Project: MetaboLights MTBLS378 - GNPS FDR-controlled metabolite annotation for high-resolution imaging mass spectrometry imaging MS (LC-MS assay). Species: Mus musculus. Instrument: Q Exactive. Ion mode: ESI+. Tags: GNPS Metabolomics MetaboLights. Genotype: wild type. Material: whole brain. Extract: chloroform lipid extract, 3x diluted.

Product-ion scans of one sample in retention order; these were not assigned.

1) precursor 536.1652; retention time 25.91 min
STRONG (20-100%) | 299.0619 415.0367 503.1079
WEAK (0-20%) | 149.0452 167.0557 223.0637 239.0952 281.0509 359.0294

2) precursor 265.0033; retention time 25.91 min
STRONG (20-100%) | 70.9656 241.9870 256.0033 265.0039
WEAK (0-20%) | 84.9923 105.8886 156.8385 177.2211

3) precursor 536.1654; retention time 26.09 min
STRONG (20-100%) | 299.0619 415.0366 503.1067
WEAK (0-20%) | 149.0451 167.0558 223.0638 239.0948 281.0513 359.0285 519.1385

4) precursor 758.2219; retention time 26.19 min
STRONG (20-100%) | 184.0732 281.0520 299.0621 355.0708 359.0294 415.0383 429.0897 503.1099
WEAK (0-20%) | 149.0441 167.0561 172.9035 206.2514 221.0849 225.0447 239.0956 279.7791 367.3223 559.0682 622.2044 723.4615

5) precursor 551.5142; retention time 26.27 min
STRONG (20-100%) | 70.9870 495.2652
WEAK (0-20%) | 57.9274 62.9167 149.0607 150.0638 239.0965 240.0959 370.1202 420.3542 439.2049 458.4791

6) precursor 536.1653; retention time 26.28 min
STRONG (20-100%) | 299.0618 415.0367 503.1075
WEAK (0-20%) | 149.0455 167.0556 223.0645 239.0960 281.0515 359.0282 519.1401

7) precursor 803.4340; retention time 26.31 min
STRONG (20-100%) | 71.0305 71.0349 767.4586
WEAK (0-20%) | 91.0712 184.0733 260.0562 557.2624 599.4038 760.1631

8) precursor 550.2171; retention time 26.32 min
STRONG (20-100%) | 107.0495 108.0531 149.0600 150.0631 167.0706 168.0739 239.0959 295.1041 420.3543 421.3573
WEAK (0-20%) | 73.9251 80.9487 87.0781 91.0140 151.0651 159.2042 169.0769 221.0846 263.9394 267.2162 284.1403 369.1230 477.4215 539.4091

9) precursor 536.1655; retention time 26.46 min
STRONG (20-100%) | 299.0619 415.0374 503.1081
WEAK (0-20%) | 149.0452 167.0556 221.0841 223.0641 239.0957 281.0521 359.0280 519.1414

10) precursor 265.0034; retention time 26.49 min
STRONG (20-100%) | 241.9879 256.0033 265.0032
WEAK (0-20%) | 100.8632 181.2204 185.7796 237.9923

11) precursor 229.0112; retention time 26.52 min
STRONG (20-100%) | 72.2810 229.0114
WEAK (0-20%) | 51.2745 52.8310 54.0186 58.7645 64.6177 72.2769 74.1394 75.6745 76.7481 96.7124 112.4099 161.3222

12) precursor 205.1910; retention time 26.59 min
STRONG (20-100%) | 87.0448 149.0235 205.1902
WEAK (0-20%) | 57.0709 105.1343

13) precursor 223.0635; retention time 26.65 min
STRONG (20-100%) | 149.0238 223.0636
WEAK (0-20%) | 89.0608 105.8711 112.8476 164.9203

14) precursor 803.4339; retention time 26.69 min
STRONG (20-100%) | 767.4567
WEAK (0-20%) | 184.0745 213.1521 723.5203

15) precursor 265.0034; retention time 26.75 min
STRONG (20-100%) | 241.9887 256.0034 265.0036
WEAK (0-20%) | 179.1377 201.0897 222.9192

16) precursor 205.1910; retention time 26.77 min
STRONG (20-100%) | 87.0447 149.0235 205.1911
WEAK (0-20%) | 74.0761 130.1237 187.1810

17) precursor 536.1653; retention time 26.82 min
STRONG (20-100%) | 299.0619 415.0373 503.1072
WEAK (0-20%) | 149.0451 167.0560 239.0959 281.0510 359.0289 519.1404

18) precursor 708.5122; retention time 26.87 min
STRONG (20-100%) | 70.9903 551.3272 607.3903 663.4542
WEAK (0-20%) | 184.0741 495.2620

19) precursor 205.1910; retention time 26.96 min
STRONG (20-100%) | 87.0446 149.0233 205.1910
WEAK (0-20%) | 117.1014 188.1659

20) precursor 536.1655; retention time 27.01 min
STRONG (20-100%) | 299.0621 415.0371 503.1073
WEAK (0-20%) | 149.0453 167.0558 223.0649 239.0952 281.0518 297.0835 359.0283

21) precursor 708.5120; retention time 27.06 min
STRONG (20-100%) | 551.3279 607.3907 663.4540
WEAK (0-20%) | 72.0722 495.2630

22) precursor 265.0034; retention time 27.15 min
STRONG (20-100%) | 256.0034 265.0041
WEAK (0-20%) | 93.9851 105.8509 133.9070 241.9885

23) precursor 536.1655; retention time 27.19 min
STRONG (20-100%) | 299.0620 415.0374 503.1075
WEAK (0-20%) | 149.0451 167.0557 223.0639 239.0957 281.0505 359.0288 519.1368

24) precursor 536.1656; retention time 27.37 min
STRONG (20-100%) | 299.0620 415.0363 503.1065
WEAK (0-20%) | 149.0453 167.0553 239.0958 281.0521 359.0265

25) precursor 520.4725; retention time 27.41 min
STRONG (20-100%) | 177.0549
WEAK (0-20%) | 57.0708 71.0862 85.1014 149.0600 195.0658 213.0767 233.1175 502.4952

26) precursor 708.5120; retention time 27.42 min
STRONG (20-100%) | 551.3298 607.3918 663.4539
WEAK (0-20%) | 70.9821 70.9862 184.0736 495.2674

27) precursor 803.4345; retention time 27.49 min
STRONG (20-100%) | 767.4600
WEAK (0-20%) | 69.0900 82.0354 89.8593 173.1741 184.0742 216.0066 236.9379 252.0733 416.0299

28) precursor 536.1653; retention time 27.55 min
STRONG (20-100%) | 299.0618 415.0371 503.1098
WEAK (0-20%) | 149.0453 167.0555 223.0641 239.0957 281.0515 359.0298 519.1365

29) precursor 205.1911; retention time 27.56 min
STRONG (20-100%) | 87.0447 149.0235 205.1924
WEAK (0-20%) | 74.8978 188.1648

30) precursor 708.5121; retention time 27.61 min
STRONG (20-100%) | 70.9856 551.3288 607.3915 663.4543
WEAK (0-20%) | 70.9816 184.0738

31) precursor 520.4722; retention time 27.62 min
STRONG (20-100%) | 177.0547 195.0652
WEAK (0-20%) | 85.1021 89.0603 92.0629 213.0768 233.1183 264.2678 300.0638 445.0368 469.7307 502.5010

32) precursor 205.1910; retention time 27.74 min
STRONG (20-100%) | 87.0447 149.0237 205.1921
WEAK (0-20%) | 57.0709 96.0763 106.9288

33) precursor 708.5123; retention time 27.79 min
STRONG (20-100%) | 70.9834 551.3276 607.3911 663.4547
WEAK (0-20%) | 184.0744

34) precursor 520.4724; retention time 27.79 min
STRONG (20-100%) | 177.0546 233.1178
WEAK (0-20%) | 56.9374 62.9254 195.0661 213.0756 264.2703 266.8495 309.7667 502.4987

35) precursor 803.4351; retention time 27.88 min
STRONG (20-100%) | 184.0744 767.4586
WEAK (0-20%) | 108.0824 154.9072 251.7419 723.4399

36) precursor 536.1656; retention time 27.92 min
STRONG (20-100%) | 299.0619 415.0366 503.1083
WEAK (0-20%) | 149.0454 167.0554 223.0646 239.0958 281.0503 299.0273 359.0288

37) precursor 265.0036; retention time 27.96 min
STRONG (20-100%) | 256.0033 265.0036
WEAK (0-20%) | 80.9486 147.8765 241.9882

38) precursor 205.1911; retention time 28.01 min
STRONG (20-100%) | 71.0371 71.0416 87.0447 149.0236 205.1915

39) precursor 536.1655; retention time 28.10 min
STRONG (20-100%) | 281.0515 299.0618 415.0370 503.1096
WEAK (0-20%) | 149.0452 167.0558 223.0639 239.0961 297.0807 359.0303 519.1306

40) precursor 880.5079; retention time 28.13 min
STRONG (20-100%) | 71.0340 184.0745 793.4768 880.5074
WEAK (0-20%) | 61.0849 71.0388 83.8855 153.0132 170.8419 279.2165 379.9376 515.2809 552.8623 695.5048

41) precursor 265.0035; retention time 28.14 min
STRONG (20-100%) | 256.0032 265.0038
WEAK (0-20%) | 223.9752 241.9875

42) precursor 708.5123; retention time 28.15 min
STRONG (20-100%) | 70.9800 551.3279 607.3917 663.4544
WEAK (0-20%) | 184.0730 495.2626 561.1924

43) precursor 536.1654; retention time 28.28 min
STRONG (20-100%) | 299.0618 415.0367 503.1072
WEAK (0-20%) | 149.0455 167.0559 239.0951 281.0516 359.0297

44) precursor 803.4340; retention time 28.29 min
STRONG (20-100%) | 184.0733 767.4568
WEAK (0-20%) | 125.9008 297.1788 334.0930 553.9958 723.5222

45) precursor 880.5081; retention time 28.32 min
STRONG (20-100%) | 184.0738 793.4769 880.5073
WEAK (0-20%) | 73.0452 229.9818 231.2693 334.0102 491.0122 695.4984 723.5728 801.7879 805.7251

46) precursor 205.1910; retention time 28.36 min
STRONG (20-100%) | 87.0448 149.0237
WEAK (0-20%) | 57.0709 79.0741 126.9437 147.1441 160.2019 200.0936 205.1916

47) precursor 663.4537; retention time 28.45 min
STRONG (20-100%) | 184.0731 551.3287 607.3900 663.4512
WEAK (0-20%) | 62.9294 71.9326 196.9600 202.1167 286.8371 495.2647

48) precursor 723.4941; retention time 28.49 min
STRONG (20-100%) | 184.0734 603.5343 625.5168 723.4976
WEAK (0-20%) | 120.9662 185.0777

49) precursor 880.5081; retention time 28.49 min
STRONG (20-100%) | 71.0183 184.0737 793.4754 880.5051
WEAK (0-20%) | 71.0141 185.0777 439.3882 695.5016 723.5743

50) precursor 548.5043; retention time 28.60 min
STRONG (20-100%) | 107.0499 149.0602 167.0706 184.0740 419.3547
WEAK (0-20%) | 62.0083 70.0993 89.9574 94.1216 116.9532 128.1405 143.9516 168.9543 180.9827 264.2700 368.1430 387.2538 525.8396

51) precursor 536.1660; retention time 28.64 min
STRONG (20-100%) | 299.0621 415.0374 503.1074
WEAK (0-20%) | 149.0453 167.0560 184.0742 239.0959 281.0523 297.0813 299.0939 359.0292 366.8962

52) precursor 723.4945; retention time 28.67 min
STRONG (20-100%) | 184.0735 603.5374 625.5173 723.4979
WEAK (0-20%) | 120.9664 185.0768 249.8716

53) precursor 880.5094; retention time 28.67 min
STRONG (20-100%) | 184.0735 793.4763 880.5053
WEAK (0-20%) | 695.5045

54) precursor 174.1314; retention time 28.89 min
STRONG (20-100%) | 174.1316
WEAK (0-20%) | 62.0609 72.0817 89.9574 110.8921 111.9847 118.0692 130.9798 132.9308 148.8693 150.9409 156.0741 156.1390
